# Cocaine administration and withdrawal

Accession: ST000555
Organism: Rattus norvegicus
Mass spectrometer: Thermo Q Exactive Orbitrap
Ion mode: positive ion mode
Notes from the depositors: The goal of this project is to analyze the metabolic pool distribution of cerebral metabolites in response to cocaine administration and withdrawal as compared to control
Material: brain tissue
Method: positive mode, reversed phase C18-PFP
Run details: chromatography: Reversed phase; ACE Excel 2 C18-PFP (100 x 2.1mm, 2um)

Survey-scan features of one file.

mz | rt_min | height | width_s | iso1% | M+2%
652.4 | 3.11 | 8.7e4 | 3 | - | -
659.9 | 3.11 | 7.7e4 | 4 | - | -
711.5 | 3.11 | 7.0e4 | 3 | - | -
877.5 | 3.11 | 6.3e4 | 3 | - | -
997.2 | 3.11 | 4.9e4 | 4 | 61 | -
865.8 | 3.11 | 4.8e4 | 3 | - | -
891.4 | 3.11 | 4.8e4 | 2 | 57 | -
654.0 | 3.11 | 3.8e4 | 3 | - | -
983.2 | 3.11 | 3.8e4 | 4 | 55 | -
671.4 | 3.11 | 3.6e4 | 2 | - | -
922.4 | 3.11 | 3.4e4 | 7 | - | -
843.2 | 3.11 | 3.4e4 | 4 | - | -
171.0 | 3.11 | 8.8e4 | 2 | - | -
838.3 | 3.11 | 7.3e4 | 4 | - | -
749.8 | 3.11 | 6.9e4 | 4 | 58 | -
693.1 | 3.11 | 6.2e4 | 3 | 60 | -
893.5 | 3.11 | 6.1e4 | 2 | - | -
636.5 | 3.11 | 5.9e4 | 6 | - | -
738.4 | 3.11 | 5.9e4 | 6 | 55 | -
953.7 | 3.11 | 5.6e4 | 4 | 49 | -
833.1 | 3.11 | 5.2e4 | 4 | - | -
977.7 | 3.11 | 4.7e4 | 3 | - | -
867.8 | 3.11 | 4.5e4 | 6 | - | -
156.1 | 3.11 | 4.5e4 | 3 | - | -
899.8 | 3.11 | 4.5e4 | 6 | - | -
665.8 | 3.11 | 4.3e4 | 3 | - | -
569.4 | 3.11 | 4.1e4 | 5 | - | -
660.2 | 3.11 | 3.6e4 | 4 | - | -
455.0 | 3.12 | 1.1e5 | 1 | - | -
628.9 | 3.12 | 1.0e5 | 2 | - | -
879.4 | 3.12 | 1.0e5 | 3 | - | -
378.1 | 3.12 | 1.0e5 | 3 | 36 | -
701.0 | 3.12 | 7.7e4 | 2 | - | -
805.6 | 3.12 | 6.0e4 | 2 | - | -
686.8 | 3.12 | 5.3e4 | 3 | - | -
837.1 | 3.12 | 4.6e4 | 4 | 79 | -
745.6 | 3.12 | 4.2e4 | 4 | - | -
681.9 | 3.12 | 4.0e4 | 4 | - | -
277.2 | 3.12 | 3.9e4 | 5 | - | -
283.2 | 3.12 | 3.8e4 | 3 | - | -
969.8 | 3.12 | 3.8e4 | 2 | - | -
722.1 | 3.12 | 3.6e4 | 3 | - | -
957.5 | 3.12 | 3.4e4 | 6 | - | -
449.7 | 3.13 | 1.5e5 | 2 | 28 | -
283.9 | 3.13 | 1.4e5 | 2 | 22 | -
380.2 | 3.13 | 1.3e5 | 2 | 24 | -
977.0 | 3.13 | 9.0e4 | 4 | - | -
138.2 | 3.13 | 8.3e4 | 3 | - | -
747.9 | 3.13 | 7.9e4 | 3 | - | -
532.9 | 3.13 | 7.7e4 | 2 | 53 | -
765.1 | 3.13 | 6.4e4 | 4 | - | -
890.0 | 3.13 | 6.2e4 | 2 | - | -
921.3 | 3.13 | 5.4e4 | 1 | - | -
773.4 | 3.13 | 5.4e4 | 8 | - | -
712.4 | 3.13 | 5.2e4 | 5 | - | -
746.1 | 3.13 | 5.2e4 | 5 | - | -
817.2 | 3.13 | 5.0e4 | 2 | - | -
907.5 | 3.13 | 4.4e4 | 8 | - | -
859.3 | 3.13 | 4.2e4 | 3 | - | -
704.2 | 3.13 | 3.9e4 | 4 | - | -
664.6 | 3.13 | 3.9e4 | 6 | - | -
643.9 | 3.13 | 3.9e4 | 4 | - | -
573.3 | 3.13 | 3.4e4 | 3 | - | -
567.7 | 3.13 | 9.9e4 | 4 | - | -
182.1 | 3.13 | 8.0e4 | 3 | - | -
570.5 | 3.13 | 7.9e4 | 2 | - | -
173.1 | 3.13 | 6.6e4 | 28 | - | -
822.6 | 3.13 | 6.4e4 | 6 | - | -
920.7 | 3.13 | 6.1e4 | 3 | - | -
968.4 | 3.13 | 5.2e4 | 5 | - | -
861.6 | 3.13 | 5.0e4 | 4 | - | -
660.5 | 3.13 | 4.7e4 | 4 | - | -
799.4 | 3.13 | 4.6e4 | 6 | - | -
941.0 | 3.13 | 4.0e4 | 3 | - | -
773.0 | 3.13 | 4.0e4 | 3 | - | -
834.9 | 3.13 | 3.5e4 | 2 | - | -
778.2 | 3.13 | 3.4e4 | 2 | - | -
993.2 | 3.14 | 1.4e5 | 2 | - | -
763.1 | 3.14 | 1.0e5 | 4 | - | -
795.8 | 3.14 | 9.7e4 | 3 | 58 | -
648.7 | 3.14 | 7.8e4 | 3 | - | -
567.4 | 3.14 | 6.9e4 | 3 | - | -
799.9 | 3.14 | 5.9e4 | 4 | - | -
926.1 | 3.14 | 5.5e4 | 4 | - | -
841.6 | 3.14 | 5.4e4 | 4 | - | -
710.6 | 3.14 | 5.4e4 | 4 | - | -
188.1 | 3.14 | 5.1e4 | 8 | - | -
882.0 | 3.14 | 4.9e4 | 4 | - | -
869.6 | 3.14 | 4.7e4 | 2 | - | -
658.2 | 3.14 | 4.6e4 | 6 | - | -
746.7 | 3.14 | 4.4e4 | 3 | - | -
931.8 | 3.14 | 4.1e4 | 4 | - | -
304.2 | 3.14 | 4.0e4 | 2 | - | -
226.2 | 3.14 | 4.0e4 | 4 | - | -
643.2 | 3.14 | 3.6e4 | 3 | - | -
877.9 | 3.14 | 3.5e4 | 4 | - | -
677.2 | 3.14 | 3.4e4 | 4 | 63 | -
960.5 | 3.14 | 3.3e4 | 3 | - | -
681.1 | 3.14 | 3.2e4 | 5 | - | -
656.9 | 3.14 | 3.2e4 | 9 | - | -
763.9 | 3.15 | 1.4e5 | 6 | - | -
694.8 | 3.15 | 1.3e5 | 3 | - | -
605.9 | 3.15 | 9.5e4 | 4 | - | -
565.0 | 3.15 | 8.2e4 | 4 | - | -
760.1 | 3.15 | 8.0e4 | 2 | - | -
726.4 | 3.15 | 7.9e4 | 4 | - | -
793.6 | 3.15 | 6.2e4 | 2 | - | -
617.6 | 3.15 | 6.0e4 | 3 | - | -
943.4 | 3.15 | 5.9e4 | 3 | - | -
728.5 | 3.15 | 5.8e4 | 2 | - | -
724.5 | 3.15 | 5.1e4 | 2 | - | -
637.3 | 3.15 | 4.8e4 | 3 | - | -
755.6 | 3.15 | 4.7e4 | 6 | - | -
548.7 | 3.15 | 4.2e4 | 2 | - | -
775.3 | 3.15 | 4.2e4 | 3 | - | -
506.3 | 3.15 | 4.1e4 | 4 | - | -
664.3 | 3.15 | 4.1e4 | 3 | - | -
849.3 | 3.15 | 3.8e4 | 3 | - | -
933.6 | 3.15 | 3.7e4 | 2 | - | -
802.2 | 3.15 | 3.3e4 | 4 | - | -
293.2 | 3.15 | 7.6e4 | 2 | - | -
708.8 | 3.15 | 5.1e4 | 4 | - | -
564.0 | 3.15 | 4.6e4 | 4 | - | -
875.9 | 3.15 | 4.1e4 | 2 | - | -
566.6 | 3.15 | 3.8e4 | 3 | - | -
788.2 | 3.15 | 3.7e4 | 3 | - | -
95.3 | 3.15 | 3.5e4 | 2 | - | -
780.1 | 3.15 | 3.4e4 | 3 | - | -
708.1 | 3.16 | 1.3e5 | 3 | - | -
772.1 | 3.16 | 5.2e4 | 3 | - | -
868.4 | 3.16 | 5.0e4 | 3 | - | -
908.7 | 3.16 | 4.9e4 | 4 | - | -
172.2 | 3.16 | 4.6e4 | 14 | - | -
663.7 | 3.16 | 4.3e4 | 4 | - | -
768.7 | 3.16 | 4.3e4 | 7 | - | -
294.2 | 3.16 | 4.2e4 | 2 | - | -
820.8 | 3.16 | 4.0e4 | 4 | - | -
692.6 | 3.16 | 3.9e4 | 6 | - | -
863.3 | 3.16 | 3.8e4 | 4 | - | -
717.8 | 3.16 | 3.6e4 | 3 | - | -
841.3 | 3.16 | 3.6e4 | 4 | 81 | -
847.6 | 3.16 | 3.6e4 | 8 | - | -
865.4 | 3.16 | 3.5e4 | 5 | - | -
597.0 | 3.17 | 1.5e5 | 2 | - | -
249.2 | 3.17 | 9.4e4 | 4 | - | -
748.4 | 3.17 | 9.1e4 | 5 | - | -
561.7 | 3.17 | 8.6e4 | 2 | - | -
754.8 | 3.17 | 6.2e4 | 3 | - | -
594.4 | 3.17 | 4.9e4 | 2 | 43 | -
973.2 | 3.17 | 4.2e4 | 2 | - | -
725.4 | 3.17 | 3.9e4 | 4 | - | -
916.4 | 3.17 | 3.3e4 | 2 | - | -
727.9 | 3.17 | 3.3e4 | 2 | - | -
959.3 | 3.17 | 1.3e5 | 2 | - | -
736.0 | 3.17 | 4.9e4 | 5 | - | -
615.1 | 3.17 | 4.9e4 | 6 | - | -
592.4 | 3.17 | 4.3e4 | 4 | - | -
827.2 | 3.17 | 3.7e4 | 2 | - | -
844.9 | 3.17 | 3.2e4 | 3 | - | -
769.6 | 3.18 | 8.6e4 | 3 | - | -
981.6 | 3.18 | 6.6e4 | 3 | 90 | -
736.5 | 3.19 | 9.2e4 | 3 | 36 | -
754.1 | 3.19 | 6.1e4 | 2 | - | -
359.3 | 3.19 | 5.3e4 | 2 | - | -
778.7 | 3.19 | 3.4e4 | 3 | - | -
319.3 | 3.19 | 8.7e4 | 2 | 35 | -
263.3 | 3.19 | 8.0e4 | 2 | - | -
195.1 | 3.19 | 7.6e4 | 26 | - | -
641.9 | 3.19 | 3.5e4 | 3 | - | -
688.5 | 3.19 | 3.3e4 | 5 | - | -
584.4 | 3.19 | 3.2e4 | 3 | - | -
792.1 | 3.20 | 1.1e5 | 2 | - | -
232.1 | 3.20 | 4.3e4 | 3 | - | -
878.6 | 3.20 | 4.2e4 | 5 | - | -
362.2 | 3.20 | 3.6e4 | 2 | - | -
748.0 | 3.20 | 3.5e4 | 3 | - | -
721.3 | 3.21 | 1.1e5 | 2 | - | -
753.7 | 3.21 | 6.6e4 | 1 | - | -
881.2 | 3.21 | 5.4e4 | 4 | - | -
912.7 | 3.21 | 3.7e4 | 2 | - | -
515.8 | 3.21 | 3.6e4 | 1 | - | -
698.1 | 3.21 | 1.3e5 | 4 | 24 | -
587.8 | 3.21 | 9.1e4 | 4 | - | -
583.2 | 3.21 | 7.5e4 | 3 | - | -
815.6 | 3.21 | 7.5e4 | 2 | - | -
915.4 | 3.21 | 6.8e4 | 2 | 42 | -
816.2 | 3.21 | 6.1e4 | 3 | - | -
890.4 | 3.21 | 4.0e4 | 2 | 82 | -
874.4 | 3.21 | 3.4e4 | 5 | - | -
775.9 | 3.21 | 3.2e4 | 7 | - | -
583.4 | 3.22 | 9.3e4 | 3 | - | -
699.0 | 3.22 | 7.0e4 | 2 | - | -
923.5 | 3.22 | 7.0e4 | 3 | 37 | -
95.3 | 3.22 | 4.4e4 | 2 | - | -
496.3 | 3.22 | 4.1e4 | 2 | - | -
611.9 | 3.22 | 3.9e4 | 2 | 48 | -
734.6 | 3.22 | 3.3e4 | 3 | - | -
809.0 | 3.23 | 6.8e4 | 3 | - | -
905.1 | 3.23 | 6.0e4 | 3 | 34 | -
772.7 | 3.23 | 5.0e4 | 2 | - | -
495.2 | 3.23 | 4.7e4 | 2 | - | -
729.7 | 3.23 | 3.8e4 | 6 | - | -
941.3 | 3.23 | 3.8e4 | 5 | 57 | -
250.2 | 3.23 | 3.4e4 | 2 | - | -
582.0 | 3.23 | 3.3e4 | 4 | - | -
729.3 | 3.24 | 5.9e4 | 5 | 51 | -
705.8 | 3.24 | 5.4e4 | 2 | - | -
913.7 | 3.24 | 5.2e4 | 3 | - | -
924.4 | 3.24 | 4.8e4 | 5 | 62 | -
582.7 | 3.24 | 3.8e4 | 8 | - | -
747.6 | 3.24 | 3.8e4 | 5 | - | -
701.6 | 3.24 | 3.7e4 | 3 | - | -
940.5 | 3.24 | 3.4e4 | 3 | - | -
839.7 | 3.24 | 3.3e4 | 7 | - | -
718.4 | 3.24 | 1.3e5 | 2 | - | -
904.3 | 3.24 | 5.2e4 | 3 | - | -
672.0 | 3.24 | 5.1e4 | 1 | - | -
720.6 | 3.24 | 5.1e4 | 4 | - | -
315.2 | 3.24 | 5.1e4 | 2 | - | -
909.6 | 3.24 | 5.0e4 | 3 | - | -
648.4 | 3.24 | 3.3e4 | 7 | - | -
316.3 | 3.24 | 3.2e4 | 2 | - | -
727.3 | 3.25 | 8.1e4 | 3 | - | -
790.8 | 3.25 | 7.0e4 | 3 | - | -
912.1 | 3.25 | 6.5e4 | 4 | - | -
550.3 | 3.25 | 4.2e4 | 3 | - | -
911.2 | 3.25 | 4.0e4 | 4 | - | -
995.3 | 3.26 | 1.3e5 | 2 | 29 | -
714.5 | 3.26 | 1.0e5 | 4 | - | -
892.5 | 3.26 | 1.0e5 | 2 | 35 | -
633.1 | 3.26 | 7.1e4 | 4 | 32 | 26
194.1 | 3.26 | 6.3e4 | 4 | - | -
177.0 | 3.26 | 6.0e4 | 3 | - | -
162.1 | 3.26 | 5.5e4 | 32 | - | -
669.0 | 3.26 | 4.5e4 | 3 | - | -
968.9 | 3.26 | 3.4e4 | 4 | - | -
745.7 | 3.26 | 3.2e4 | 5 | - | -
860.4 | 3.26 | 6.9e4 | 3 | - | -
723.4 | 3.26 | 5.7e4 | 7 | - | -
994.1 | 3.26 | 5.5e4 | 5 | - | -
746.2 | 3.26 | 5.2e4 | 2 | - | -
664.2 | 3.26 | 5.2e4 | 2 | 46 | -
546.9 | 3.26 | 5.2e4 | 2 | - | -
750.5 | 3.26 | 4.5e4 | 2 | - | -
599.7 | 3.26 | 3.7e4 | 2 | - | -
368.1 | 3.26 | 3.3e4 | 2 | - | -
902.6 | 3.27 | 8.5e4 | 2 | 39 | -
752.9 | 3.27 | 7.2e4 | 2 | - | -
723.0 | 3.27 | 6.1e4 | 4 | 54 | -
192.2 | 3.27 | 5.5e4 | 2 | - | -
840.4 | 3.27 | 3.6e4 | 3 | - | -
248.0 | 3.28 | 5.5e4 | 2 | - | -
888.6 | 3.28 | 4.6e4 | 3 | 81 | -
969.8 | 3.28 | 4.1e4 | 4 | - | -
759.2 | 3.28 | 3.8e4 | 3 | - | -
964.0 | 3.28 | 3.3e4 | 4 | - | -
641.5 | 3.28 | 3.3e4 | 2 | - | -
90.2 | 3.28 | 1.3e5 | 142 | - | -
903.2 | 3.28 | 4.9e4 | 3 | - | -
891.8 | 3.28 | 3.5e4 | 3 | - | -
731.1 | 3.28 | 3.4e4 | 5 | - | -
303.3 | 3.29 | 6.8e4 | 2 | - | -
873.5 | 3.29 | 3.4e4 | 2 | - | -
218.2 | 3.30 | 7.5e4 | 2 | - | -
803.3 | 3.30 | 4.0e4 | 2 | 43 | -
798.1 | 3.30 | 1.6e5 | 3 | - | -
638.8 | 3.30 | 8.3e4 | 3 | 19 | -
141.2 | 3.30 | 4.0e4 | 44 | - | -
880.2 | 3.30 | 3.6e4 | 3 | - | -
918.1 | 3.31 | 4.6e4 | 3 | - | -
462.4 | 3.31 | 4.3e4 | 2 | - | -
869.3 | 3.31 | 3.3e4 | 3 | - | -
393.3 | 3.31 | 3.2e4 | 2 | 33 | -
632.6 | 3.32 | 5.8e4 | 3 | - | -
278.0 | 3.32 | 5.7e4 | 2 | - | -
753.8 | 3.32 | 5.6e4 | 7 | - | -
913.7 | 3.32 | 4.8e4 | 5 | - | -
463.4 | 3.32 | 3.4e4 | 2 | - | -
914.1 | 3.33 | 6.6e4 | 2 | - | -
280.2 | 3.33 | 5.7e4 | 2 | 32 | -
769.1 | 3.33 | 4.8e4 | 4 | 64 | -
639.2 | 3.33 | 3.4e4 | 2 | - | -
150.2 | 3.33 | 1.2e5 | 3 | - | -
794.3 | 3.33 | 1.1e5 | 3 | 56 | 17
197.1 | 3.33 | 9.9e4 | 5 | - | -
635.8 | 3.33 | 6.9e4 | 3 | 30 | 26
214.0 | 3.33 | 6.1e4 | 5 | - | -
350.2 | 3.33 | 3.8e4 | 3 | - | -
727.6 | 3.33 | 3.7e4 | 6 | 46 | 29
782.5 | 3.34 | 1.1e5 | 3 | 42 | -
794.8 | 3.34 | 9.5e4 | 5 | 18 | -
813.6 | 3.34 | 5.9e4 | 4 | - | -
967.3 | 3.34 | 4.9e4 | 3 | 59 | 23
633.8 | 3.34 | 3.4e4 | 3 | - | -
846.6 | 3.35 | 4.9e4 | 3 | - | -
701.2 | 3.35 | 4.8e4 | 3 | - | -
707.4 | 3.35 | 1.4e5 | 3 | 14 | -
702.6 | 3.35 | 1.3e5 | 3 | 41 | -
378.2 | 3.35 | 3.4e4 | 2 | - | -
719.1 | 3.35 | 3.3e4 | 3 | - | -
839.2 | 3.36 | 5.2e4 | 3 | - | -
793.0 | 3.36 | 3.4e4 | 7 | - | -
859.8 | 3.37 | 1.2e5 | 3 | 30 | -
645.1 | 3.37 | 7.3e4 | 3 | - | -
896.1 | 3.37 | 6.0e4 | 2 | 50 | -
948.4 | 3.37 | 5.8e4 | 3 | 88 | -
840.9 | 3.37 | 4.9e4 | 3 | 57 | -
656.2 | 3.37 | 4.2e4 | 5 | - | -
645.7 | 3.38 | 5.1e4 | 2 | 22 | -
838.8 | 3.38 | 3.3e4 | 6 | - | -
803.8 | 3.38 | 3.3e4 | 3 | - | -
184.1 | 3.38 | 1.1e5 | 2 | - | -
546.7 | 3.38 | 7.6e4 | 2 | - | -
791.0 | 3.38 | 5.8e4 | 3 | - | -
807.8 | 3.38 | 3.4e4 | 2 | 34 | -
244.2 | 3.39 | 5.8e4 | 2 | - | -
768.7 | 3.39 | 3.3e4 | 3 | - | -
691.2 | 3.39 | 3.3e4 | 3 | - | -
889.5 | 3.40 | 5.3e4 | 3 | - | -
757.9 | 3.40 | 4.8e4 | 3 | - | -
962.3 | 3.40 | 4.0e4 | 2 | 92 | -
857.7 | 3.40 | 3.6e4 | 3 | - | -
816.9 | 3.40 | 1.6e5 | 3 | 59 | -
247.1 | 3.40 | 9.1e4 | 2 | 28 | -
264.0 | 3.40 | 6.5e4 | 2 | - | -
372.3 | 3.40 | 4.8e4 | 3 | - | -
355.2 | 3.40 | 4.6e4 | 3 | 32 | -
982.9 | 3.40 | 4.5e4 | 3 | - | -
265.1 | 3.40 | 3.8e4 | 3 | - | -
739.9 | 3.40 | 3.6e4 | 4 | - | -
901.1 | 3.40 | 3.2e4 | 2 | - | -
831.2 | 3.41 | 9.0e4 | 3 | - | -
377.3 | 3.41 | 5.6e4 | 2 | - | -
983.5 | 3.41 | 5.2e4 | 3 | 36 | -
881.8 | 3.41 | 4.1e4 | 5 | - | -
765.5 | 3.41 | 3.7e4 | 6 | - | -
791.9 | 3.41 | 3.4e4 | 2 | - | -
99.1 | 3.41 | 3.3e4 | 12 | - | -
898.3 | 3.41 | 3.2e4 | 5 | - | -
473.8 | 3.41 | 3.2e4 | 3 | - | -
469.0 | 3.42 | 7.3e4 | 3 | - | -
475.4 | 3.43 | 1.4e5 | 2 | 37 | -
923.3 | 3.43 | 6.2e4 | 3 | 51 | -
213.1 | 3.43 | 3.7e4 | 21 | - | -
328.2 | 3.43 | 3.4e4 | 3 | - | -
918.5 | 3.43 | 8.1e4 | 5 | 56 | -
696.4 | 3.43 | 3.6e4 | 1 | - | -
933.4 | 3.43 | 3.6e4 | 3 | - | -
208.2 | 3.43 | 3.6e4 | 6 | - | -
258.1 | 3.43 | 3.4e4 | 4 | - | -
877.3 | 3.43 | 3.2e4 | 9 | - | -
697.1 | 3.44 | 1.4e5 | 4 | - | -
952.8 | 3.44 | 6.2e4 | 2 | - | -
959.1 | 3.44 | 3.2e4 | 3 | - | -
870.2 | 3.45 | 7.5e4 | 5 | - | -
708.7 | 3.45 | 7.3e4 | 2 | - | -
725.3 | 3.45 | 7.3e4 | 3 | - | -
916.8 | 3.45 | 3.4e4 | 4 | - | -
130.2 | 3.45 | 1.5e5 | 2 | - | -
652.3 | 3.45 | 1.4e5 | 2 | 43 | 10
352.2 | 3.45 | 1.1e5 | 2 | 22 | -
311.1 | 3.45 | 5.5e4 | 3 | - | -
879.5 | 3.45 | 3.3e4 | 4 | - | -
689.4 | 3.45 | 3.2e4 | 2 | 67 | -
732.4 | 3.46 | 1.5e5 | 2 | 28 | -
647.2 | 3.46 | 1.4e5 | 3 | - | -
166.1 | 3.46 | 1.0e5 | 3 | - | -
607.0 | 3.46 | 8.8e4 | 3 | - | -
755.1 | 3.46 | 7.8e4 | 2 | - | -
915.3 | 3.46 | 6.9e4 | 3 | - | -
424.2 | 3.46 | 6.6e4 | 3 | - | -
774.4 | 3.46 | 5.1e4 | 4 | - | -
450.7 | 3.46 | 4.5e4 | 3 | - | -
753.1 | 3.46 | 4.4e4 | 2 | - | -
790.6 | 3.46 | 4.3e4 | 2 | - | -
309.7 | 3.46 | 4.0e4 | 3 | - | -
89.2 | 3.46 | 4.0e4 | 28 | - | -
417.2 | 3.46 | 3.9e4 | 5 | - | -
611.0 | 3.46 | 3.4e4 | 4 | - | -
242.1 | 3.46 | 3.3e4 | 3 | - | -
954.1 | 3.46 | 3.3e4 | 2 | - | -
443.9 | 3.46 | 3.3e4 | 3 | - | -
811.2 | 3.46 | 3.2e4 | 3 | 62 | -
383.9 | 3.47 | 1.5e5 | 2 | 27 | 11
376.7 | 3.47 | 1.3e5 | 2 | - | -
446.0 | 3.47 | 1.1e5 | 3 | - | -
604.9 | 3.47 | 1.0e5 | 2 | - | -
315.0 | 3.47 | 9.1e4 | 4 | - | -
605.8 | 3.47 | 8.9e4 | 2 | - | -
657.4 | 3.47 | 8.8e4 | 4 | - | -
603.8 | 3.47 | 8.4e4 | 4 | - | -
579.2 | 3.47 | 8.4e4 | 2 | - | -
759.8 | 3.47 | 7.8e4 | 2 | - | -
767.8 | 3.47 | 7.5e4 | 2 | 45 | -
729.7 | 3.47 | 6.5e4 | 4 | - | -
775.6 | 3.47 | 5.8e4 | 5 | - | -
310.2 | 3.47 | 5.1e4 | 4 | - | -
786.5 | 3.47 | 5.0e4 | 2 | - | -
771.6 | 3.47 | 4.9e4 | 2 | - | -
312.0 | 3.47 | 4.8e4 | 3 | - | -
